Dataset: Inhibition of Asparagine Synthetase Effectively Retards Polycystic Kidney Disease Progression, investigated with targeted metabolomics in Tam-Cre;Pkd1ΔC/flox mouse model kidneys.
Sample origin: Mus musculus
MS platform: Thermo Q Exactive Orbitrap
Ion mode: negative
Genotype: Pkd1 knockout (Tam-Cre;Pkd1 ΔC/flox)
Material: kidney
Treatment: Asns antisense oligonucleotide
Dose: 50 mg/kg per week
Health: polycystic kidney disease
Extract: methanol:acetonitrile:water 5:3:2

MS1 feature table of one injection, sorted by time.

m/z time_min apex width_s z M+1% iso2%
85.030 2.30 6.4e4 5 - - -
291.200 2.30 6.1e4 2 - - -
907.534 2.30 4.0e5 2 1 67 22
342.173 2.30 2.2e5 8 - - -
613.033 2.30 2.0e5 2 - - -
713.494 2.30 1.3e5 8 - - -
744.527 2.30 8.4e4 4 - - -
156.912 2.30 7.1e4 3 - - -
673.482 2.30 7.0e4 3 - - -
654.463 2.30 5.9e4 2 - - -
471.264 2.31 1.1e5 14 - - -
393.313 2.31 1.1e5 9 - - -
266.151 2.31 1.0e5 3 - - -
836.541 2.31 9.7e4 11 - - -
725.493 2.31 7.3e4 5 - - -
207.106 2.31 6.7e4 3 - - -
379.244 2.31 6.5e4 4 - - -
132.868 2.31 6.3e5 13 - - -
872.553 2.31 4.3e5 4 - - -
341.270 2.31 1.5e5 2 - - -
561.438 2.31 1.2e5 12 - - -
612.386 2.31 1.1e5 13 - - -
126.936 2.31 7.6e4 7 - - -
588.341 2.31 6.5e4 2 - - -
257.212 2.31 6.1e4 1 - - -
136.863 2.32 1.8e5 2 - - -
466.310 2.32 1.5e5 2 - - -
168.989 2.32 8.1e4 10 - - -
435.260 2.32 7.5e4 4 - - -
538.377 2.32 7.2e4 3 - - -
429.180 2.32 6.7e4 2 - - -
510.264 2.32 5.5e4 1 - - -
408.269 2.32 1.7e5 3 - - -
88.391 2.32 1.6e5 2 - - -
256.236 2.32 1.4e5 27 - - -
88.503 2.32 7.2e4 2 - - -
526.203 2.32 7.2e4 3 - - -
495.318 2.32 7.0e4 3 - - -
491.359 2.33 2.8e5 2 1 40 -
213.150 2.33 7.3e4 2 - - -
75.009 2.33 5.7e4 3 - - -
565.466 2.33 4.1e5 1 1 37 -
311.296 2.33 3.1e5 4 - - -
426.188 2.33 2.9e5 5 - - -
541.375 2.33 2.7e5 1 1 31 -
627.539 2.33 1.3e5 1 - - -
119.035 2.33 1.0e5 11 - - -
191.181 2.33 9.8e4 1 - - -
659.547 2.33 9.4e4 2 - - -
299.259 2.33 8.5e4 2 - - -
417.172 2.33 8.3e4 6 - - -
82.954 2.33 8.0e4 4 - - -
242.176 2.33 6.3e4 4 - - -
160.937 2.33 1.1e5 3 - - -
72.993 2.33 7.3e4 3 - - -
617.499 2.33 6.7e4 1 - - -
365.204 2.34 7.6e4 2 - - -
241.217 2.34 6.8e4 7 - - -
389.322 2.34 5.0e5 23 - - -
112.955 2.34 2.1e5 12 - - -
344.175 2.34 1.8e5 11 - - -
469.292 2.34 1.5e5 6 - - -
199.061 2.34 1.1e5 6 - - -
641.591 2.34 9.7e4 4 - - -
713.995 2.34 5.4e4 2 - - -
878.603 2.35 2.8e5 1 - - -
525.201 2.35 2.0e5 15 - - -
629.003 2.35 1.8e5 1 - - -
568.982 2.35 1.7e5 1 - - -
534.354 2.35 1.5e5 4 - - -
166.041 2.35 1.5e5 1 - - -
724.485 2.35 1.1e5 2 - - -
84.009 2.35 1.0e5 13 - - -
600.204 2.35 9.9e4 2 - - -
160.943 2.35 8.9e4 2 - - -
521.387 2.35 8.3e4 4 - - -
203.056 2.35 8.1e4 5 - - -
312.299 2.35 6.2e4 3 - - -
445.239 2.35 2.4e5 14 - - -
223.170 2.35 1.8e5 1 - - -
603.482 2.35 1.8e5 1 - - -
283.228 2.35 1.5e5 4 - - -
401.141 2.35 1.4e5 7 - - -
143.071 2.35 1.2e5 5 - - -
563.249 2.35 9.2e4 24 - - -
257.212 2.35 8.3e4 2 - - -
243.124 2.35 6.4e4 2 - - -
369.258 2.35 6.0e4 3 - - -
173.046 2.36 5.4e5 22 - - -
470.261 2.36 3.9e5 18 - - -
847.549 2.36 2.1e5 5 1 55 -
160.937 2.36 1.1e5 4 - - -
152.002 2.36 1.1e5 9 - - -
259.082 2.36 8.2e4 4 - - -
761.534 2.36 6.6e4 2 - - -
669.298 2.36 5.8e4 3 - - -
291.200 2.36 5.3e4 5 - - -
156.912 2.36 5.3e4 2 - - -
95.280 2.36 5.4e5 2 - - -
95.392 2.36 2.5e5 2 - - -
443.259 2.36 8.2e4 4 - - -
217.072 2.36 7.3e4 9 - - -
207.106 2.36 7.3e4 2 - - -
96.009 2.36 6.1e4 1 - - -
862.608 2.37 2.3e5 1 1 64 -
888.624 2.37 2.2e5 2 1 54 -
136.863 2.37 1.8e5 4 - - -
285.244 2.37 1.4e5 1 - - -
309.174 2.37 9.8e4 10 - - -
255.197 2.37 9.6e4 2 - - -
412.173 2.37 9.3e4 4 - - -
97.066 2.37 8.7e4 1 - - -
98.283 2.37 6.7e4 2 - - -
128.933 2.37 6.3e4 3 - - -
443.242 2.37 6.2e5 27 - - -
794.534 2.37 2.5e5 6 1 46 -
98.171 2.37 2.0e5 2 - - -
293.179 2.37 1.5e5 4 - - -
169.051 2.37 1.0e5 6 - - -
515.236 2.37 9.1e4 3 - - -
266.151 2.37 8.7e4 2 - - -
287.114 2.37 7.7e4 4 - - -
596.348 2.37 7.2e4 5 - - -
297.280 2.38 2.2e5 4 1 29 -
552.273 2.38 1.6e5 3 - - -
91.282 2.38 1.6e5 2 - - -
784.492 2.38 1.2e5 3 - - -
227.015 2.38 1.1e5 13 - - -
761.476 2.38 1.1e5 3 - - -
313.165 2.38 8.9e4 12 - - -
809.516 2.38 7.7e4 3 - - -
507.191 2.38 7.2e4 2 - - -
378.302 2.38 6.5e4 11 - - -
760.512 2.38 6.3e4 2 - - -
301.129 2.38 6.2e4 3 - - -
160.937 2.38 1.3e5 4 - - -
710.476 2.38 1.2e5 2 - - -
173.082 2.38 9.1e4 2 - - -
74.025 2.38 8.1e4 10 - - -
91.394 2.38 6.5e4 2 - - -
134.865 2.38 4.3e5 51 - - -
114.020 2.38 1.1e5 17 - - -
551.363 2.38 8.8e4 23 - - -
627.575 2.38 8.7e4 5 - - -
898.491 2.38 7.1e4 8 - - -
429.213 2.39 6.1e5 4 - - -
118.918 2.39 1.6e5 2 - - -
387.294 2.39 1.4e5 10 - - -
126.936 2.39 1.1e5 3 - - -
311.259 2.39 9.1e4 2 - - -
510.263 2.39 7.5e4 2 - - -
435.261 2.39 6.0e4 2 - - -
792.550 2.39 5.9e4 4 - - -
103.040 2.39 5.6e4 3 - - -
329.288 2.39 3.8e5 44 - - -
99.926 2.39 2.9e5 25 - - -
873.564 2.39 1.3e5 2 - - -
211.170 2.39 1.0e5 3 - - -
611.329 2.39 9.1e4 25 - - -
744.527 2.39 8.7e4 2 - - -
185.046 2.39 7.3e4 6 - - -
389.340 2.39 7.0e4 6 - - -
271.119 2.39 6.3e4 8 - - -
132.924 2.39 5.6e4 2 - - -
85.725 2.40 2.5e5 2 - - -
295.228 2.40 1.7e5 4 - - -
444.245 2.40 1.6e5 15 - - -
265.181 2.40 1.3e5 1 - - -
85.836 2.40 1.0e5 2 - - -
871.444 2.40 1.0e5 2 1 51 -
512.290 2.40 6.8e4 7 - - -
227.092 2.40 6.7e4 4 - - -
581.365 2.40 6.5e4 2 - - -
136.965 2.40 6.3e4 4 - - -
547.422 2.40 6.2e4 4 - - -
726.499 2.40 5.7e4 2 - - -
136.893 2.40 5.7e4 6 - - -
143.108 2.40 5.4e4 2 - - -
87.009 2.40 2.7e5 9 - - -
677.449 2.40 9.1e4 10 - - -
221.082 2.40 8.2e4 11 - - -
315.254 2.41 1.5e5 2 - - -
241.108 2.41 7.3e4 8 - - -
775.549 2.42 2.8e5 12 - - -
85.030 2.42 6.9e4 6 - - -
78.919 2.42 5.3e5 3 - - -
94.981 2.42 2.5e5 29 - - -
500.234 2.42 2.1e5 1 - - -
564.344 2.42 1.9e5 3 1 57 -
71.014 2.42 1.4e5 9 - - -
557.333 2.42 1.2e5 3 - - -
614.563 2.42 1.0e5 16 - - -
333.220 2.42 9.7e4 3 - - -
765.507 2.42 7.7e4 4 - - -
869.610 2.42 7.3e4 5 - - -
495.318 2.42 5.6e4 1 - - -
673.563 2.42 4.1e5 1 1 34 -
607.443 2.42 1.1e5 1 - - -
526.203 2.42 8.3e4 7 - - -
213.150 2.42 7.7e4 2 - - -
524.242 2.42 7.0e4 2 - - -
164.021 2.42 6.2e4 5 - - -
146.035 2.43 8.1e4 15 - - -
72.993 2.43 8.1e4 5 - - -
99.009 2.43 6.7e4 4 - - -
301.166 2.43 1.5e5 1 - - -
743.486 2.43 1.3e5 5 - - -
586.532 2.43 7.7e4 14 - - -
425.328 2.43 5.4e4 1 - - -
361.187 2.44 2.3e5 1 - - -
375.309 2.44 1.1e5 5 - - -
390.329 2.44 9.1e4 2 - - -
112.015 2.44 6.4e4 3 - - -
211.134 2.44 5.8e4 3 - - -
145.051 2.44 1.6e5 2 - - -
65.015 2.44 1.0e5 3 - - -
127.001 2.44 8.6e4 6 - - -
242.176 2.44 8.0e4 5 - - -
116.937 2.44 5.3e4 6 - - -
797.534 2.45 5.1e5 6 1 51 19
389.287 2.45 1.8e5 3 - - -
305.179 2.45 1.4e5 5 - - -
725.996 2.45 7.6e4 3 - - -
119.933 2.45 5.8e4 2 - - -
308.198 2.45 5.5e4 3 - - -
447.064 2.45 4.8e5 1 1 31 -
724.987 2.45 6.7e4 2 - - -
83.025 2.46 4.8e5 1 - - -
776.553 2.46 1.4e5 11 - - -
397.254 2.46 9.5e4 12 - - -
160.038 2.46 7.5e4 12 - - -
107.923 2.46 7.3e4 4 - - -
426.188 2.46 2.0e5 6 - - -
136.863 2.46 1.8e5 7 - - -
761.496 2.46 1.5e5 11 - - -
755.487 2.46 1.2e5 5 - - -
581.365 2.46 7.3e4 2 - - -
213.150 2.46 7.3e4 11 - - -
838.559 2.46 7.3e4 2 - - -
257.140 2.46 6.8e4 3 - - -
669.298 2.46 5.9e4 7 - - -
269.212 2.47 4.7e5 1 - - -
461.349 2.47 8.4e4 17 - - -
446.242 2.47 6.9e4 12 - - -
899.494 2.47 6.4e4 3 - - -
135.971 2.47 6.4e4 2 - - -
802.561 2.47 5.9e4 2 - - -
201.958 2.47 2.3e5 2 - - -
389.287 2.47 1.8e5 3 1 42 -
185.118 2.47 5.7e4 3 - - -
80.917 2.47 5.8e5 21 - - -
760.492 2.47 2.9e5 11 - - -
84.724 2.47 2.7e5 3 - - -
97.328 2.47 2.6e5 25 - - -
629.497 2.47 2.3e5 1 1 44 -
429.286 2.47 2.2e5 2 - - -
531.391 2.47 2.0e5 1 - - -
737.476 2.47 1.9e5 6 1 50 -
389.336 2.47 1.5e5 4 - - -
341.270 2.47 1.3e5 2 - - -
309.174 2.47 9.9e4 8 - - -
229.108 2.47 9.8e4 10 - - -
487.268 2.47 9.6e4 3 - - -
481.302 2.47 9.1e4 5 - - -
601.524 2.47 7.8e4 1 - - -
379.245 2.47 6.9e4 3 - - -
381.195 2.47 5.8e4 3 - - -
126.965 2.48 6.3e5 5 - - -
271.228 2.48 4.6e5 2 1 21 -
299.202 2.48 4.2e5 1 1 20 -
369.301 2.48 2.3e5 2 1 29 -
84.835 2.48 1.3e5 2 - - -
536.406 2.48 1.1e5 6 - - -
390.329 2.48 1.1e5 2 - - -
862.433 2.48 9.2e4 4 - - -
369.259 2.48 9.0e4 16 - - -
455.268 2.48 8.8e4 10 - - -
677.449 2.48 8.0e4 4 - - -
605.409 2.48 7.9e4 6 - - -
404.328 2.48 7.6e4 10 - - -
487.418 2.48 7.5e4 5 - - -
470.286 2.48 6.9e4 4 - - -
243.124 2.48 6.9e4 2 - - -
678.552 2.48 6.7e4 4 - - -
341.167 2.48 5.7e4 2 - - -
157.051 2.48 1.7e5 29 - - -
103.040 2.48 1.0e5 12 - - -
331.140 2.48 7.0e4 2 - - -
571.349 2.49 7.7e4 5 - - -
823.550 2.49 5.1e5 3 1 52 -
742.482 2.49 8.2e4 9 - - -
820.521 2.49 7.4e4 2 - - -
867.594 2.49 7.1e4 2 - - -
547.422 2.49 6.1e4 5 - - -
134.897 2.49 5.5e4 2 - - -
760.513 2.50 6.1e4 4 - - -
859.534 2.50 6.3e5 7 1 51 21
83.025 2.50 6.2e5 1 - - -
528.273 2.50 4.2e5 2 1 28 -
106.041 2.50 3.7e5 1 - - -
327.254 2.50 1.1e5 3 - - -
126.936 2.50 8.6e4 8 - - -
641.090 2.50 6.6e4 2 - - -
395.293 2.50 6.0e4 2 - - -
495.318 2.50 5.6e4 4 - - -
543.481 2.51 6.0e5 2 1 37 -
476.278 2.51 1.9e5 5 - - -
867.539 2.51 1.3e5 2 - - -
259.082 2.51 9.0e4 7 - - -
409.262 2.51 6.5e4 4 - - -
369.266 2.51 6.2e4 2 - - -
99.020 2.51 6.1e4 8 - - -
289.129 2.51 5.9e4 3 - - -
301.217 2.51 4.5e5 1 1 16 -
327.180 2.51 8.0e4 9 - - -
389.287 2.51 1.9e5 4 1 41 -
117.056 2.51 1.4e5 6 - - -
99.045 2.51 6.3e4 8 - - -
136.965 2.51 5.6e4 4 - - -
899.493 2.52 7.2e4 4 - - -
96.009 2.52 6.5e4 4 - - -
467.232 2.52 6.2e4 4 - - -
367.272 2.52 5.9e4 2 - - -
787.533 2.52 5.8e4 5 - - -
251.202 2.52 3.1e5 2 1 18 -
871.534 2.52 2.5e5 4 1 57 -
223.028 2.52 2.0e5 2 - - -
165.041 2.52 1.4e5 2 - - -
581.497 2.52 1.2e5 1 - - -
185.082 2.52 9.7e4 14 - - -
240.059 2.52 9.0e4 1 - - -
789.527 2.53 6.2e5 15 - - -
83.025 2.53 4.4e5 1 - - -
533.352 2.53 3.5e5 31 - - -
88.004 2.53 3.3e5 10 - - -
585.529 2.53 1.7e5 22 - - -
132.900 2.53 1.5e5 3 - - -
137.892 2.53 1.4e5 2 - - -
127.040 2.53 1.1e5 6 - - -
515.236 2.53 5.8e4 5 - - -
761.476 2.53 5.4e4 2 - - -
297.244 2.53 5.0e5 2 - - -
712.492 2.53 2.1e5 3 1 60 -
750.544 2.53 1.4e5 9 - - -
898.490 2.53 1.1e5 4 - - -
596.348 2.53 8.0e4 4 - - -
580.360 2.53 7.9e4 4 - - -
445.336 2.53 7.3e4 17 - - -
724.521 2.53 7.3e4 7 - - -
164.021 2.53 6.7e4 2 - - -
175.061 2.53 6.3e4 4 - - -
155.071 2.53 6.2e4 4 - - -
654.461 2.53 5.5e4 4 - - -
613.381 2.53 5.5e4 3 - - -
426.188 2.54 1.5e5 3 - - -
687.578 2.54 1.4e5 2 1 68 -
397.333 2.54 9.9e4 2 - - -
763.491 2.54 6.8e4 2 - - -
866.464 2.54 6.4e4 6 - - -
521.397 2.54 6.0e4 3 - - -
372.294 2.54 5.3e4 3 - - -
543.481 2.54 6.3e5 2 1 41 -
313.078 2.54 8.1e4 4 - - -
285.244 2.54 6.1e4 2 - - -
431.320 2.54 5.4e4 2 - - -
116.926 2.55 5.4e5 4 - - -
136.863 2.55 1.5e5 1 - - -
97.066 2.55 1.0e5 8 - - -
242.176 2.55 1.0e5 13 - - -
383.317 2.55 9.0e4 3 - - -
502.285 2.55 6.6e4 2 - - -
389.296 2.55 5.1e5 3 - - -
339.290 2.55 4.2e5 1 1 27 -
311.296 2.55 1.7e5 4 - - -
443.302 2.55 1.6e5 2 - - -
869.611 2.55 7.2e4 6 - - -
375.281 2.55 5.8e4 2 - - -
718.482 2.56 1.9e5 11 - - -
187.098 2.56 1.8e5 2 - - -
171.066 2.56 8.0e4 11 - - -
133.992 2.56 6.8e4 3 - - -
437.291 2.56 1.5e5 1 - - -
257.103 2.56 1.4e5 8 - - -
367.270 2.56 1.1e5 10 - - -
747.565 2.56 8.1e4 10 - - -
143.108 2.56 7.9e4 7 - - -
185.118 2.56 6.9e4 5 - - -
271.119 2.56 6.7e4 4 - - -
838.560 2.56 6.3e4 3 - - -
201.113 2.56 5.9e4 5 - - -
146.035 2.56 5.8e4 1 - - -
385.100 2.56 3.0e5 1 - - -
613.560 2.56 1.9e5 11 - - -
390.295 2.56 9.1e4 4 - - -
101.062 2.56 6.7e4 1 - - -
888.449 2.56 6.3e4 2 - - -
325.079 2.57 3.7e5 1 - - -
143.035 2.57 7.7e4 8 - - -
607.513 2.57 2.9e5 2 1 35 -
160.937 2.57 1.3e5 6 - - -
